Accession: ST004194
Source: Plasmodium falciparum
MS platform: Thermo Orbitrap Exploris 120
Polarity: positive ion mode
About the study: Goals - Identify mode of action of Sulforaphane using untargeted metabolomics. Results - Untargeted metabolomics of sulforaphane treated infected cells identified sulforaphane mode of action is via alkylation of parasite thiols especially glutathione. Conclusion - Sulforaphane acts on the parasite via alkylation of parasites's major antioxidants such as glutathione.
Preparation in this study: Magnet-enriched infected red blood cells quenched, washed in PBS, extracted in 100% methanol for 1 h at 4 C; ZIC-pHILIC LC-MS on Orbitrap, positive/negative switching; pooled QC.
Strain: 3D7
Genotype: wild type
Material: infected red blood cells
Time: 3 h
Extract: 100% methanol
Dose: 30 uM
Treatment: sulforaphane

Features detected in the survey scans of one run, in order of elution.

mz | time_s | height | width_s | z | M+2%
367.124 | 669 | 1.6e6 | 11 | - | -
572.187 | 669 | 9.3e5 | 9 | - | -
636.409 | 669 | 8.1e5 | 7 | - | -
943.651 | 669 | 6.0e5 | 19 | 1 | -
469.657 | 669 | 5.4e5 | 10 | - | -
862.577 | 669 | 4.5e5 | 8 | - | -
397.165 | 669 | 4.4e5 | 9 | - | -
368.137 | 670 | 1.4e6 | 16 | - | -
432.174 | 670 | 1.1e6 | 9 | - | -
618.204 | 670 | 5.3e5 | 10 | - | -
570.315 | 670 | 5.1e5 | 5 | - | -
561.196 | 670 | 4.6e5 | 10 | - | -
316.140 | 670 | 3.7e5 | 7 | - | -
518.319 | 671 | 1.2e6 | 6 | - | -
312.132 | 671 | 6.1e5 | 11 | - | -
120.102 | 671 | 5.7e5 | 15 | - | -
652.730 | 671 | 4.2e5 | 8 | - | -
435.333 | 671 | 3.3e5 | 10 | - | -
319.273 | 671 | 2.5e5 | 19 | - | -
125.000 | 672 | 1.8e6 | 20 | - | -
378.124 | 672 | 1.3e6 | 8 | 2 | -
810.581 | 672 | 1.2e6 | 8 | 1 | -
453.322 | 672 | 7.4e5 | 11 | - | -
504.303 | 672 | 7.2e5 | 10 | - | -
323.145 | 672 | 6.5e5 | 9 | - | -
453.365 | 672 | 6.1e5 | 8 | - | -
556.300 | 672 | 5.8e5 | 13 | - | -
459.222 | 672 | 5.5e5 | 7 | - | -
114.066 | 672 | 5.2e5 | 13 | - | -
263.146 | 672 | 4.8e5 | 10 | - | -
339.143 | 672 | 2.7e5 | 11 | - | -
203.085 | 673 | 2.2e6 | 21 | - | -
367.126 | 673 | 1.7e6 | 15 | - | -
397.150 | 673 | 1.7e6 | 10 | - | -
389.121 | 673 | 1.6e6 | 15 | - | -
276.155 | 673 | 1.3e6 | 14 | - | -
485.201 | 673 | 6.4e5 | 11 | - | -
397.157 | 673 | 5.7e5 | 21 | - | -
87.100 | 673 | 2.5e5 | 7 | - | -
367.127 | 674 | 1.1e6 | 4 | - | -
361.183 | 674 | 8.9e5 | 13 | - | -
339.108 | 674 | 7.5e5 | 11 | - | -
129.066 | 675 | 2.3e6 | 15 | - | -
184.056 | 675 | 1.1e6 | 15 | - | -
184.045 | 675 | 1.0e6 | 12 | - | -
473.139 | 675 | 4.2e5 | 7 | - | -
318.203 | 675 | 3.8e5 | 14 | - | -
732.554 | 675 | 3.4e5 | 17 | - | -
184.092 | 675 | 1.9e6 | 12 | - | -
184.052 | 675 | 1.5e6 | 8 | - | -
427.232 | 675 | 1.2e6 | 10 | - | -
419.163 | 675 | 1.0e6 | 7 | - | -
344.168 | 675 | 5.7e5 | 14 | - | -
274.103 | 675 | 5.6e5 | 9 | - | -
246.181 | 675 | 3.8e5 | 7 | - | -
469.339 | 675 | 3.6e5 | 12 | - | -
186.074 | 675 | 3.2e5 | 9 | - | -
450.100 | 675 | 3.0e5 | 8 | - | -
206.055 | 676 | 2.3e6 | 24 | - | -
184.062 | 676 | 2.3e6 | 7 | - | -
302.135 | 676 | 1.7e6 | 11 | 1 | -
518.130 | 676 | 7.7e5 | 9 | - | -
614.139 | 676 | 3.7e5 | 11 | - | -
699.257 | 676 | 2.9e5 | 10 | - | -
760.220 | 676 | 2.5e5 | 19 | - | -
184.086 | 677 | 1.7e6 | 9 | - | -
184.097 | 677 | 1.1e6 | 15 | - | -
367.164 | 677 | 5.8e5 | 22 | - | -
149.057 | 677 | 4.9e5 | 13 | - | -
98.984 | 677 | 4.4e5 | 14 | - | -
184.105 | 678 | 7.2e5 | 7 | - | -
359.148 | 678 | 6.3e5 | 7 | - | -
352.064 | 678 | 3.8e5 | 10 | - | -
361.165 | 678 | 3.1e5 | 7 | - | -
526.372 | 678 | 2.9e5 | 5 | - | -
762.591 | 679 | 8.8e5 | 32 | - | -
435.146 | 679 | 8.2e5 | 10 | - | -
455.253 | 679 | 7.5e5 | 12 | - | -
611.103 | 679 | 6.4e5 | 8 | - | -
378.146 | 679 | 6.0e5 | 5 | - | -
679.473 | 679 | 5.9e5 | 60 | - | -
672.181 | 679 | 5.8e5 | 9 | - | -
456.353 | 679 | 5.6e5 | 23 | - | -
213.095 | 679 | 5.4e5 | 15 | - | -
205.082 | 679 | 4.3e5 | 8 | - | -
353.108 | 679 | 4.0e5 | 10 | - | -
356.087 | 679 | 3.8e5 | 9 | - | -
136.062 | 679 | 3.0e5 | 29 | - | -
279.093 | 679 | 2.6e5 | 12 | - | -
335.064 | 680 | 1.6e6 | 12 | 1 | -
263.050 | 680 | 1.6e6 | 11 | 1 | -
110.071 | 680 | 1.3e6 | 13 | - | -
342.133 | 680 | 6.2e5 | 5 | - | -
292.062 | 680 | 4.2e5 | 4 | - | -
400.244 | 680 | 4.1e5 | 34 | - | -
719.058 | 680 | 4.1e5 | 17 | - | -
340.028 | 680 | 3.8e5 | 10 | - | -
698.255 | 680 | 3.8e5 | 97 | - | -
905.680 | 680 | 2.9e5 | 20 | - | -
617.180 | 680 | 2.9e5 | 12 | - | -
84.510 | 680 | 2.6e5 | 34 | - | -
270.083 | 681 | 1.1e6 | 19 | - | -
148.057 | 681 | 7.4e5 | 6 | - | -
483.150 | 681 | 6.2e5 | 10 | - | -
538.163 | 681 | 3.7e5 | 17 | - | -
808.585 | 681 | 3.4e5 | 17 | 1 | -
746.570 | 681 | 3.4e5 | 27 | - | -
350.149 | 681 | 3.1e5 | 7 | - | -
775.604 | 681 | 2.9e5 | 10 | - | -
83.060 | 681 | 2.8e5 | 18 | - | -
288.155 | 681 | 2.4e5 | 11 | - | -
290.089 | 682 | 2.7e6 | 33 | - | -
195.080 | 682 | 1.5e6 | 9 | - | -
519.114 | 682 | 1.4e6 | 9 | 1 | -
212.090 | 682 | 5.3e5 | 10 | - | -
453.327 | 682 | 4.5e5 | 5 | - | -
233.095 | 682 | 3.8e5 | 9 | - | -
244.095 | 682 | 3.3e5 | 7 | - | -
355.223 | 682 | 3.0e5 | 19 | - | -
215.094 | 682 | 2.7e5 | 45 | - | -
713.067 | 683 | 2.1e6 | 18 | - | -
147.072 | 683 | 1.7e6 | 5 | - | -
147.081 | 683 | 1.3e6 | 12 | - | -
341.149 | 683 | 1.1e6 | 8 | 1 | -
535.164 | 683 | 8.3e5 | 17 | - | -
378.071 | 683 | 7.8e5 | 10 | - | -
245.061 | 683 | 6.5e5 | 8 | - | -
112.050 | 683 | 6.3e5 | 11 | - | -
308.064 | 683 | 5.7e5 | 12 | - | -
340.047 | 683 | 4.7e5 | 13 | - | -
230.087 | 683 | 4.3e5 | 8 | - | -
435.165 | 683 | 4.2e5 | 5 | - | -
147.065 | 683 | 3.5e5 | 11 | - | -
447.137 | 683 | 3.3e5 | 8 | - | -
363.188 | 683 | 3.3e5 | 9 | - | -
85.028 | 683 | 2.8e5 | 9 | - | -
271.104 | 683 | 2.8e5 | 7 | - | -
473.254 | 683 | 2.8e5 | 8 | - | -
267.098 | 683 | 2.8e5 | 7 | - | -
289.093 | 684 | 1.6e6 | 35 | - | -
717.061 | 684 | 8.4e5 | 19 | - | -
815.700 | 684 | 7.8e5 | 38 | - | -
147.070 | 684 | 5.9e5 | 5 | - | -
198.124 | 684 | 5.6e5 | 15 | - | -
459.184 | 684 | 5.5e5 | 9 | - | -
511.096 | 684 | 5.0e5 | 14 | - | -
179.041 | 684 | 3.9e5 | 13 | - | -
429.040 | 684 | 3.7e5 | 12 | - | -
232.101 | 684 | 3.0e5 | 6 | - | -
707.076 | 684 | 2.7e5 | 14 | - | -
80.049 | 684 | 2.7e5 | 15 | - | -
443.163 | 684 | 2.6e5 | 31 | - | -
431.073 | 685 | 2.0e6 | 12 | 1 | -
709.073 | 685 | 8.2e5 | 15 | - | -
212.101 | 685 | 5.3e5 | 25 | - | -
453.370 | 685 | 4.0e5 | 12 | - | -
810.601 | 685 | 3.9e5 | 16 | - | -
360.061 | 685 | 3.6e5 | 11 | - | -
157.074 | 685 | 3.0e5 | 24 | - | -
177.043 | 685 | 2.6e5 | 14 | - | -
232.092 | 685 | 2.8e6 | 15 | - | -
146.092 | 685 | 1.5e6 | 12 | - | -
441.184 | 685 | 1.2e6 | 11 | - | -
409.154 | 685 | 6.9e5 | 10 | - | -
173.021 | 685 | 6.7e5 | 11 | - | -
214.099 | 685 | 6.2e5 | 39 | - | -
290.097 | 685 | 6.0e5 | 25 | - | -
268.086 | 685 | 4.8e5 | 13 | - | -
679.550 | 685 | 4.8e5 | 40 | - | -
500.099 | 685 | 3.8e5 | 7 | - | -
393.311 | 685 | 3.7e5 | 46 | - | -
171.076 | 685 | 3.5e5 | 13 | - | -
229.088 | 686 | 2.0e6 | 15 | 2 | -
300.084 | 686 | 1.9e6 | 14 | - | -
711.070 | 686 | 1.8e6 | 15 | - | -
715.064 | 686 | 1.6e6 | 15 | - | -
202.107 | 686 | 8.8e5 | 12 | - | -
446.154 | 686 | 8.2e5 | 8 | - | -
231.093 | 686 | 7.3e5 | 11 | - | -
517.182 | 686 | 5.3e5 | 15 | - | -
124.039 | 686 | 4.8e5 | 14 | - | -
272.172 | 686 | 4.3e5 | 13 | - | -
855.475 | 686 | 4.1e5 | 7 | - | -
383.218 | 686 | 3.1e5 | 18 | - | -
454.848 | 686 | 2.6e5 | 9 | - | -
245.107 | 687 | 9.0e5 | 11 | - | -
293.146 | 687 | 6.0e5 | 11 | - | -
855.727 | 687 | 3.4e5 | 6 | - | -
754.158 | 687 | 3.2e5 | 12 | - | -
435.330 | 687 | 2.4e5 | 6 | - | -
608.089 | 688 | 9.8e5 | 12 | - | -
474.202 | 688 | 9.6e5 | 11 | 1 | -
85.048 | 688 | 6.5e5 | 15 | - | -
130.053 | 688 | 6.4e5 | 13 | - | -
247.118 | 688 | 3.2e5 | 12 | - | -
147.096 | 688 | 2.8e5 | 5 | - | -
131.047 | 689 | 4.2e5 | 6 | - | -
322.066 | 689 | 2.8e5 | 13 | - | -
148.073 | 690 | 2.0e6 | 13 | - | -
398.325 | 690 | 1.7e6 | 52 | - | -
